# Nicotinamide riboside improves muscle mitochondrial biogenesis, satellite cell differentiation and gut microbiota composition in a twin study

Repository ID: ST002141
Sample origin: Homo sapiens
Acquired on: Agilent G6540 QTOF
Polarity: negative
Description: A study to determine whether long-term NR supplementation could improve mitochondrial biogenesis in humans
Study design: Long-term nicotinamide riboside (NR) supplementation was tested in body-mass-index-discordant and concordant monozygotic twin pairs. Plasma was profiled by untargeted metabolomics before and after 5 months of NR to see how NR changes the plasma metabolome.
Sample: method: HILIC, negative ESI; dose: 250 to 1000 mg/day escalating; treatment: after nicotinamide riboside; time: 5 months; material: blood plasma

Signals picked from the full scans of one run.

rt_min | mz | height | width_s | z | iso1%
0.86 | 444.992 | 1.1e3 | 11 | - | -
0.86 | 262.997 | 9.3e2 | 2 | - | -
0.86 | 821.009 | 8.3e2 | 20 | - | -
0.86 | 736.997 | 8.2e2 | 11 | - | -
0.87 | 360.993 | 9.9e2 | 6 | - | -
0.87 | 855.660 | 8.7e2 | 4 | - | -
0.87 | 612.995 | 8.7e2 | 2 | - | -
0.87 | 857.668 | 8.1e2 | 4 | - | -
0.87 | 653.005 | 8.0e2 | 4 | - | -
0.88 | 598.997 | 9.1e2 | 6 | - | -
0.88 | 446.999 | 8.8e2 | 4 | - | -
0.88 | 542.993 | 8.5e2 | 5 | - | -
0.88 | 953.008 | 8.3e2 | 23 | - | -
0.90 | 376.993 | 1.1e3 | 4 | - | -
0.90 | 460.997 | 1.0e3 | 8 | - | -
0.90 | 795.003 | 9.8e2 | 51 | - | -
0.90 | 713.009 | 8.6e2 | 10 | - | -
0.90 | 720.999 | 8.6e2 | 9 | - | -
0.91 | 512.998 | 1.2e3 | 7 | - | -
0.91 | 538.997 | 1.2e3 | 29 | - | -
0.91 | 596.996 | 1.0e3 | 9 | - | -
0.91 | 530.994 | 9.4e2 | 4 | - | -
0.91 | 630.999 | 8.7e2 | 3 | - | -
0.91 | 911.007 | 8.0e2 | 15 | - | -
0.92 | 238.995 | 9.0e2 | 28 | - | -
0.92 | 606.996 | 8.9e2 | 4 | - | -
0.92 | 739.006 | 8.8e2 | 31 | - | -
0.92 | 775.000 | 8.5e2 | 39 | - | -
0.92 | 362.991 | 8.4e2 | 10 | - | -
0.92 | 841.005 | 8.3e2 | 56 | - | -
0.92 | 961.021 | 8.0e2 | 7 | - | -
0.93 | 553.004 | 9.7e2 | 7 | - | -
0.93 | 412.999 | 9.6e2 | 4 | - | -
0.94 | 354.997 | 1.0e3 | 4 | - | -
0.95 | 338.992 | 1.3e3 | 7 | - | -
0.95 | 262.992 | 1.0e3 | 5 | - | -
0.95 | 728.999 | 9.2e2 | 13 | - | -
0.95 | 494.994 | 8.5e2 | 7 | - | -
0.95 | 361.001 | 8.3e2 | 6 | - | -
0.96 | 392.996 | 1.0e3 | 9 | - | -
0.96 | 591.001 | 1.0e3 | 10 | - | -
0.96 | 638.995 | 9.8e2 | 13 | - | -
0.96 | 316.991 | 9.4e2 | 6 | - | -
0.96 | 733.002 | 9.3e2 | 11 | - | -
0.96 | 278.990 | 7.9e2 | 6 | - | -
0.97 | 330.995 | 1.2e3 | 7 | - | -
0.97 | 282.988 | 9.5e2 | 4 | - | -
0.97 | 801.002 | 8.6e2 | 21 | - | -
0.98 | 423.002 | 1.2e3 | 6 | - | -
0.98 | 502.999 | 1.1e3 | 13 | - | -
0.98 | 652.998 | 1.0e3 | 28 | - | -
0.98 | 857.015 | 8.4e2 | 8 | - | -
0.99 | 619.002 | 1.2e3 | 13 | - | -
1.00 | 274.991 | 1.1e3 | 6 | - | -
1.00 | 788.997 | 9.0e2 | 10 | - | -
1.00 | 364.995 | 8.6e2 | 11 | - | -
1.00 | 831.004 | 8.5e2 | 39 | - | -
1.01 | 346.993 | 1.2e3 | 20 | - | -
1.01 | 696.993 | 9.5e2 | 9 | - | -
1.01 | 651.002 | 9.5e2 | 29 | - | -
1.02 | 487.001 | 1.2e3 | 6 | - | -
1.02 | 805.008 | 1.0e3 | 9 | - | -
1.02 | 593.002 | 1.0e3 | 20 | - | -
1.02 | 701.003 | 1.0e3 | 31 | - | -
1.02 | 412.992 | 1.0e3 | 8 | - | -
1.02 | 709.001 | 1.0e3 | 25 | - | -
1.02 | 667.005 | 9.1e2 | 18 | - | -
1.02 | 854.987 | 8.5e2 | 8 | - | -
1.02 | 889.008 | 8.1e2 | 29 | - | -
1.03 | 637.001 | 1.3e3 | 16 | - | -
1.03 | 316.994 | 1.2e3 | 12 | - | -
1.03 | 513.005 | 1.2e3 | 9 | - | -
1.03 | 634.995 | 1.2e3 | 7 | - | -
1.03 | 603.001 | 1.1e3 | 9 | - | -
1.03 | 687.004 | 1.1e3 | 46 | - | -
1.03 | 256.992 | 1.1e3 | 7 | - | -
1.03 | 134.866 | 1.1e3 | 6 | - | -
1.03 | 611.003 | 1.1e3 | 24 | - | -
1.03 | 362.997 | 1.1e3 | 5 | - | -
1.03 | 659.005 | 1.1e3 | 23 | - | -
1.03 | 607.005 | 1.1e3 | 11 | - | -
1.03 | 410.995 | 1.1e3 | 4 | - | -
1.03 | 690.996 | 1.1e3 | 6 | - | -
1.03 | 753.008 | 1.0e3 | 28 | - | -
1.03 | 692.999 | 1.0e3 | 13 | - | -
1.03 | 711.003 | 1.0e3 | 14 | - | -
1.03 | 723.004 | 1.0e3 | 7 | - | -
1.03 | 524.992 | 1.0e3 | 12 | - | -
1.03 | 673.001 | 1.0e3 | 21 | - | -
1.03 | 526.998 | 1.0e3 | 28 | - | -
1.03 | 222.984 | 1.0e3 | 5 | - | -
1.03 | 714.999 | 9.9e2 | 17 | - | -
1.03 | 737.007 | 9.7e2 | 23 | - | -
1.03 | 665.003 | 9.5e2 | 13 | - | -
1.03 | 240.987 | 8.8e2 | 10 | - | -
1.03 | 727.004 | 8.8e2 | 22 | - | -
1.03 | 731.004 | 8.8e2 | 48 | - | -
1.03 | 985.018 | 8.6e2 | 6 | - | -
1.03 | 254.989 | 8.6e2 | 14 | - | -
1.03 | 808.999 | 8.1e2 | 10 | - | -
1.03 | 835.003 | 8.0e2 | 51 | - | -
1.04 | 328.996 | 1.3e3 | 9 | - | -
1.04 | 749.002 | 1.2e3 | 26 | - | -
1.04 | 280.985 | 1.2e3 | 7 | - | -
1.04 | 476.992 | 1.2e3 | 10 | - | -
1.04 | 613.001 | 1.2e3 | 34 | - | -
1.04 | 597.001 | 1.2e3 | 51 | - | -
1.04 | 514.998 | 1.2e3 | 46 | - | -
1.04 | 378.993 | 1.2e3 | 9 | - | -
1.04 | 354.988 | 1.1e3 | 9 | - | -
1.04 | 250.990 | 1.1e3 | 10 | - | -
1.04 | 669.001 | 1.1e3 | 14 | - | -
1.04 | 683.005 | 1.1e3 | 15 | - | -
1.04 | 721.001 | 1.1e3 | 31 | - | -
1.04 | 620.996 | 1.1e3 | 15 | - | -
1.04 | 719.003 | 1.1e3 | 37 | - | -
1.04 | 609.000 | 1.1e3 | 9 | - | -
1.04 | 646.991 | 1.1e3 | 4 | - | -
1.04 | 296.998 | 1.1e3 | 10 | - | -
1.04 | 208.984 | 1.1e3 | 19 | - | -
1.04 | 875.004 | 1.0e3 | 10 | - | -
1.04 | 811.007 | 1.0e3 | 16 | - | -
1.04 | 827.006 | 1.0e3 | 56 | - | -
1.04 | 242.989 | 1.0e3 | 13 | - | -
1.04 | 640.995 | 1.0e3 | 7 | 1 | 64
1.04 | 661.004 | 9.8e2 | 29 | - | -
1.04 | 861.005 | 9.8e2 | 12 | - | -
1.04 | 224.996 | 9.6e2 | 12 | - | -
1.04 | 312.992 | 9.5e2 | 6 | - | -
1.04 | 543.000 | 9.5e2 | 13 | - | -
1.04 | 703.009 | 9.3e2 | 5 | - | -
1.04 | 815.011 | 9.0e2 | 11 | - | -
1.04 | 873.009 | 8.9e2 | 15 | - | -
1.04 | 574.996 | 8.8e2 | 21 | - | -
1.04 | 157.872 | 8.8e2 | 4 | - | -
1.04 | 791.001 | 8.6e2 | 25 | - | -
1.04 | 204.992 | 8.3e2 | 7 | - | -
1.04 | 855.006 | 8.3e2 | 4 | - | -
1.05 | 380.998 | 1.2e3 | 5 | - | -
1.05 | 212.994 | 1.2e3 | 6 | - | -
1.05 | 360.995 | 1.2e3 | 7 | - | -
1.05 | 481.001 | 1.2e3 | 5 | - | -
1.05 | 534.997 | 1.1e3 | 57 | - | -
1.05 | 615.000 | 1.1e3 | 22 | 1 | 46
1.05 | 402.994 | 1.1e3 | 12 | - | -
1.05 | 532.998 | 1.1e3 | 13 | - | -
1.05 | 365.000 | 1.1e3 | 4 | - | -
1.05 | 176.998 | 1.1e3 | 4 | - | -
1.05 | 478.999 | 1.1e3 | 13 | - | -
1.05 | 655.000 | 1.1e3 | 17 | - | -
1.05 | 572.997 | 1.1e3 | 46 | - | -
1.05 | 712.999 | 1.1e3 | 14 | - | -
1.05 | 559.000 | 1.1e3 | 38 | - | -
1.05 | 707.003 | 1.0e3 | 18 | 1 | 54
1.05 | 767.004 | 1.0e3 | 18 | - | -
1.05 | 168.991 | 9.9e2 | 24 | - | -
1.05 | 699.001 | 9.9e2 | 17 | - | -
1.05 | 266.990 | 9.7e2 | 5 | - | -
1.05 | 260.997 | 9.5e2 | 9 | - | -
1.05 | 629.000 | 9.0e2 | 16 | - | -
1.05 | 717.008 | 9.0e2 | 14 | - | -
1.05 | 859.009 | 8.9e2 | 31 | - | -
1.05 | 919.006 | 8.3e2 | 4 | - | -
1.05 | 282.994 | 8.2e2 | 4 | - | -
1.05 | 769.006 | 8.1e2 | 10 | - | -
1.06 | 528.999 | 1.2e3 | 46 | - | -
1.06 | 554.996 | 1.2e3 | 19 | - | -
1.06 | 578.999 | 1.1e3 | 33 | - | -
1.06 | 568.996 | 1.1e3 | 20 | - | -
1.06 | 405.003 | 1.1e3 | 11 | - | -
1.06 | 298.994 | 1.1e3 | 15 | - | -
1.06 | 797.002 | 8.8e2 | 16 | - | -
1.06 | 837.003 | 8.3e2 | 9 | - | -
1.06 | 955.009 | 7.9e2 | 28 | - | -
1.07 | 639.001 | 1.0e3 | 21 | - | -
1.07 | 460.993 | 9.4e2 | 6 | - | -
1.08 | 591.002 | 9.4e2 | 4 | - | -
1.08 | 793.002 | 9.3e2 | 18 | - | -
1.08 | 983.011 | 8.7e2 | 8 | - | -
1.08 | 802.994 | 8.0e2 | 6 | - | -
1.09 | 757.004 | 9.5e2 | 27 | - | -
1.09 | 821.007 | 8.8e2 | 23 | - | -
1.09 | 716.995 | 8.0e2 | 6 | - | -
1.10 | 787.003 | 9.2e2 | 17 | - | -
1.10 | 689.004 | 8.9e2 | 24 | - | -
1.11 | 288.993 | 9.6e2 | 18 | - | -
1.11 | 633.007 | 8.1e2 | 6 | - | -
1.12 | 344.983 | 1.1e3 | 10 | - | -
1.12 | 410.997 | 1.0e3 | 7 | - | -
1.12 | 532.993 | 9.8e2 | 4 | - | -
1.12 | 607.000 | 8.5e2 | 27 | - | -
1.12 | 590.994 | 8.4e2 | 7 | - | -
1.13 | 729.005 | 1.2e3 | 51 | - | -
1.13 | 533.003 | 1.0e3 | 5 | - | -
1.13 | 577.003 | 9.8e2 | 10 | - | -
1.13 | 671.004 | 8.9e2 | 8 | - | -
1.14 | 336.989 | 1.2e3 | 13 | - | -
1.14 | 436.988 | 1.0e3 | 6 | - | -
1.14 | 416.995 | 1.0e3 | 9 | - | -
1.14 | 388.997 | 9.2e2 | 5 | - | -
1.14 | 571.003 | 8.8e2 | 10 | - | -
1.14 | 492.994 | 8.8e2 | 9 | - | -
1.15 | 321.000 | 9.3e2 | 6 | - | -
1.15 | 558.331 | 8.8e2 | 3 | - | -
1.16 | 634.997 | 9.3e2 | 8 | - | -
1.16 | 780.993 | 8.4e2 | 4 | - | -
1.16 | 240.992 | 8.0e2 | 6 | - | -
1.17 | 657.001 | 8.7e2 | 41 | - | -
1.17 | 286.990 | 8.5e2 | 4 | - | -
1.17 | 814.997 | 8.1e2 | 15 | - | -
1.18 | 462.991 | 9.2e2 | 6 | - | -
1.18 | 745.000 | 8.1e2 | 4 | - | -
1.19 | 250.997 | 9.2e2 | 4 | - | -
1.19 | 333.001 | 9.2e2 | 5 | - | -
1.19 | 702.998 | 8.9e2 | 13 | - | -
1.19 | 609.007 | 8.0e2 | 6 | - | -
1.19 | 610.992 | 8.0e2 | 7 | - | -
1.20 | 388.991 | 1.1e3 | 6 | - | -
1.20 | 444.988 | 1.1e3 | 4 | - | -
1.20 | 406.991 | 9.8e2 | 4 | - | -
1.20 | 280.985 | 9.3e2 | 10 | - | -
1.20 | 410.993 | 9.3e2 | 8 | - | -
1.20 | 789.004 | 8.0e2 | 15 | - | -
1.21 | 530.302 | 1.2e3 | 4 | - | -
1.21 | 502.997 | 1.1e3 | 59 | - | -
1.21 | 348.997 | 1.0e3 | 10 | - | -
1.21 | 339.001 | 1.0e3 | 3 | - | -
1.21 | 709.006 | 1.0e3 | 23 | - | -
1.21 | 482.994 | 1.0e3 | 13 | - | -
1.21 | 312.992 | 9.3e2 | 40 | - | -
1.21 | 693.005 | 8.0e2 | 8 | 1 | 48
1.22 | 532.997 | 1.3e3 | 22 | - | -
1.22 | 484.999 | 1.1e3 | 11 | - | -
1.22 | 373.003 | 9.1e2 | 4 | - | -
1.22 | 557.319 | 8.4e2 | 4 | - | -
1.23 | 296.996 | 1.2e3 | 32 | - | -
1.23 | 438.995 | 1.1e3 | 8 | - | -
1.24 | 465.000 | 1.0e3 | 8 | - | -
1.24 | 521.002 | 1.0e3 | 9 | - | -
1.24 | 557.000 | 9.0e2 | 11 | - | -
1.24 | 739.008 | 8.0e2 | 11 | - | -
1.25 | 274.994 | 9.4e2 | 10 | - | -
1.25 | 646.996 | 8.9e2 | 8 | - | -
1.25 | 589.001 | 8.4e2 | 14 | - | -
1.26 | 392.996 | 1.1e3 | 7 | - | -
1.26 | 354.989 | 9.6e2 | 7 | - | -
1.26 | 638.981 | 8.2e2 | 4 | - | -
1.26 | 679.008 | 8.1e2 | 16 | - | -
1.27 | 546.999 | 1.3e3 | 32 | - | -
1.27 | 450.995 | 1.2e3 | 6 | - | -
1.27 | 1111.689 | 1.2e3 | 3 | 1 | 52
1.27 | 370.996 | 1.0e3 | 13 | - | -
1.27 | 467.001 | 1.0e3 | 8 | - | -
1.27 | 578.991 | 8.0e2 | 4 | - | -
1.27 | 508.339 | 7.9e2 | 3 | - | -
1.28 | 420.999 | 1.2e3 | 57 | - | -
1.28 | 414.996 | 1.1e3 | 25 | - | -
1.28 | 444.996 | 1.1e3 | 6 | - | -
1.28 | 558.329 | 9.7e2 | 5 | - | -
1.28 | 518.996 | 9.5e2 | 6 | - | -
1.28 | 542.996 | 8.9e2 | 24 | - | -
1.28 | 426.995 | 8.4e2 | 7 | - | -
1.29 | 524.994 | 1.3e3 | 36 | - | -
1.29 | 336.992 | 1.1e3 | 24 | - | -
1.29 | 642.997 | 9.8e2 | 37 | - | -
1.29 | 626.998 | 9.8e2 | 64 | - | -
1.29 | 506.324 | 9.7e2 | 3 | - | -
1.29 | 1109.679 | 9.3e2 | 2 | - | -
1.29 | 587.003 | 9.3e2 | 14 | - | -
1.29 | 430.995 | 8.9e2 | 4 | - | -
1.29 | 666.996 | 8.4e2 | 7 | - | -
1.30 | 537.001 | 1.1e3 | 13 | - | -
1.30 | 417.002 | 1.1e3 | 6 | - | -
1.30 | 405.005 | 9.6e2 | 8 | - | -
1.30 | 378.995 | 8.9e2 | 7 | - | -
1.30 | 576.998 | 8.8e2 | 12 | - | -
1.30 | 715.000 | 8.8e2 | 12 | - | -
1.31 | 464.996 | 1.1e3 | 10 | - | -
1.31 | 500.999 | 1.1e3 | 9 | - | -
1.31 | 332.996 | 1.0e3 | 15 | - | -
1.31 | 619.006 | 1.0e3 | 12 | - | -
1.31 | 751.010 | 1.0e3 | 5 | - | -
1.31 | 707.005 | 8.4e2 | 22 | - | -
1.31 | 494.992 | 8.1e2 | 4 | - | -
1.32 | 242.989 | 1.3e3 | 6 | - | -
1.32 | 412.994 | 1.3e3 | 21 | - | -
1.32 | 318.991 | 1.2e3 | 12 | - | -
1.32 | 372.999 | 1.0e3 | 3 | - | -
1.32 | 388.998 | 9.5e2 | 9 | - | -
1.32 | 638.998 | 8.7e2 | 4 | - | -
1.33 | 458.996 | 1.2e3 | 20 | - | -
1.33 | 437.000 | 1.1e3 | 10 | - | -
1.33 | 787.005 | 1.1e3 | 2 | - | -
1.33 | 530.990 | 1.0e3 | 5 | - | -
1.33 | 575.000 | 1.0e3 | 18 | - | -
1.33 | 615.000 | 1.0e3 | 14 | - | -
1.33 | 476.995 | 9.8e2 | 16 | - | -
1.33 | 256.993 | 9.6e2 | 6 | - | -
1.33 | 719.005 | 9.5e2 | 32 | - | -
1.33 | 569.005 | 9.4e2 | 13 | - | -
1.33 | 504.311 | 9.0e2 | 4 | - | -
1.33 | 519.004 | 8.6e2 | 8 | - | -
1.33 | 609.000 | 8.3e2 | 18 | - | -
1.34 | 423.000 | 1.2e3 | 14 | - | -
1.34 | 400.997 | 1.1e3 | 26 | - | -
1.34 | 478.996 | 1.1e3 | 28 | - | -
1.34 | 699.001 | 1.1e3 | 35 | - | -
1.34 | 468.999 | 1.1e3 | 11 | - | -
1.34 | 380.995 | 9.1e2 | 13 | - | -
1.35 | 470.995 | 1.2e3 | 81 | - | -
1.35 | 432.999 | 1.2e3 | 15 | - | -
1.35 | 344.987 | 1.2e3 | 21 | - | -
1.35 | 512.997 | 1.2e3 | 11 | - | -
1.35 | 192.990 | 8.8e2 | 8 | - | -
1.35 | 703.002 | 8.7e2 | 18 | - | -
1.35 | 240.992 | 8.6e2 | 6 | - | -
1.35 | 725.005 | 8.6e2 | 6 | - | -
1.35 | 290.998 | 8.6e2 | 7 | - | -
1.36 | 306.999 | 1.2e3 | 29 | - | -
1.36 | 398.993 | 1.2e3 | 14 | - | -
1.36 | 665.001 | 1.0e3 | 39 | - | -
1.36 | 250.994 | 1.0e3 | 17 | - | -
1.36 | 379.000 | 9.8e2 | 21 | - | -
1.37 | 292.987 | 9.5e2 | 16 | - | -
1.37 | 562.313 | 9.2e2 | 4 | - | -
1.38 | 334.993 | 1.2e3 | 27 | - | -
1.38 | 364.995 | 1.0e3 | 18 | - | -
1.38 | 426.989 | 1.0e3 | 12 | - | -
1.38 | 783.013 | 9.4e2 | 6 | - | -
1.38 | 781.006 | 8.8e2 | 17 | - | -
1.38 | 288.999 | 8.3e2 | 9 | - | -
1.39 | 424.989 | 1.2e3 | 7 | - | -
1.39 | 450.999 | 1.1e3 | 9 | - | -
1.39 | 555.000 | 1.1e3 | 24 | - | -
1.39 | 669.000 | 1.0e3 | 25 | - | -
1.39 | 320.995 | 9.2e2 | 20 | - | -
1.39 | 593.003 | 9.2e2 | 23 | - | -
1.39 | 442.998 | 8.4e2 | 9 | - | -
1.39 | 653.006 | 8.1e2 | 6 | - | -
1.40 | 453.001 | 1.2e3 | 18 | - | -
1.40 | 655.000 | 1.1e3 | 37 | - | -
1.40 | 499.004 | 1.0e3 | 5 | - | -
1.40 | 685.001 | 8.6e2 | 25 | - | -
1.40 | 511.005 | 8.4e2 | 6 | - | -
1.41 | 639.004 | 1.1e3 | 12 | - | -
1.41 | 465.000 | 9.1e2 | 14 | - | -
1.41 | 176.998 | 8.7e2 | 15 | - | -
1.41 | 635.003 | 8.5e2 | 16 | - | -
1.41 | 667.000 | 8.5e2 | 29 | - | -
1.42 | 647.001 | 1.2e3 | 32 | - | -
1.42 | 492.994 | 1.1e3 | 9 | - | -
1.42 | 394.990 | 1.1e3 | 21 | - | -
1.42 | 595.001 | 1.0e3 | 12 | - | -
1.42 | 631.000 | 1.0e3 | 55 | - | -
1.42 | 658.997 | 8.7e2 | 8 | - | -
1.42 | 733.000 | 8.7e2 | 33 | - | -
1.42 | 316.988 | 8.3e2 | 20 | - | -
1.44 | 352.994 | 1.1e3 | 7 | - | -
1.44 | 527.000 | 1.0e3 | 21 | - | -
1.44 | 496.997 | 1.0e3 | 12 | - | -
1.44 | 274.994 | 9.3e2 | 6 | - | -
1.44 | 717.000 | 9.3e2 | 20 | - | -
1.44 | 599.000 | 9.3e2 | 12 | - | -
1.44 | 788.999 | 9.1e2 | 7 | - | -
1.44 | 556.997 | 8.8e2 | 13 | - | -
1.44 | 723.006 | 8.8e2 | 11 | - | -
1.44 | 771.008 | 8.6e2 | 15 | - | -
1.44 | 749.009 | 8.1e2 | 7 | - | -
1.44 | 725.004 | 8.0e2 | 9 | - | -
1.45 | 650.998 | 1.0e3 | 20 | - | -
1.45 | 541.004 | 9.2e2 | 6 | - | -
1.45 | 498.996 | 8.7e2 | 15 | - | -
1.45 | 280.988 | 8.1e2 | 7 | - | -
1.46 | 366.993 | 1.3e3 | 5 | - | -
1.46 | 518.998 | 1.2e3 | 14 | - | -
1.46 | 402.995 | 1.2e3 | 21 | - | -
1.46 | 424.995 | 1.0e3 | 10 | - | -
1.46 | 360.992 | 1.0e3 | 23 | - | -
1.46 | 354.995 | 1.0e3 | 15 | - | -
1.46 | 331.001 | 1.0e3 | 12 | - | -
1.46 | 580.288 | 1.0e3 | 2 | - | -
1.46 | 373.001 | 9.9e2 | 6 | - | -
1.46 | 741.004 | 8.3e2 | 13 | - | -
1.46 | 738.998 | 8.2e2 | 13 | - | -
1.46 | 187.043 | 8.1e2 | 5 | - | -
1.47 | 466.995 | 1.2e3 | 21 | - | -
1.47 | 322.994 | 1.2e3 | 6 | - | -
1.47 | 677.005 | 1.1e3 | 31 | - | -
1.47 | 332.998 | 1.1e3 | 19 | - | -
1.47 | 494.999 | 1.1e3 | 6 | - | -
1.47 | 304.991 | 9.7e2 | 6 | - | -
1.47 | 747.003 | 9.2e2 | 67 | - | -
1.48 | 338.995 | 1.2e3 | 31 | - | -
1.48 | 406.993 | 1.2e3 | 14 | - | -
1.48 | 508.998 | 1.0e3 | 17 | - | -
1.48 | 388.996 | 1.0e3 | 6 | - | -
1.48 | 291.005 | 1.0e3 | 13 | - | -
1.48 | 735.002 | 1.0e3 | 42 | - | -
1.48 | 651.006 | 8.5e2 | 12 | - | -
1.48 | 238.998 | 8.4e2 | 6 | - | -
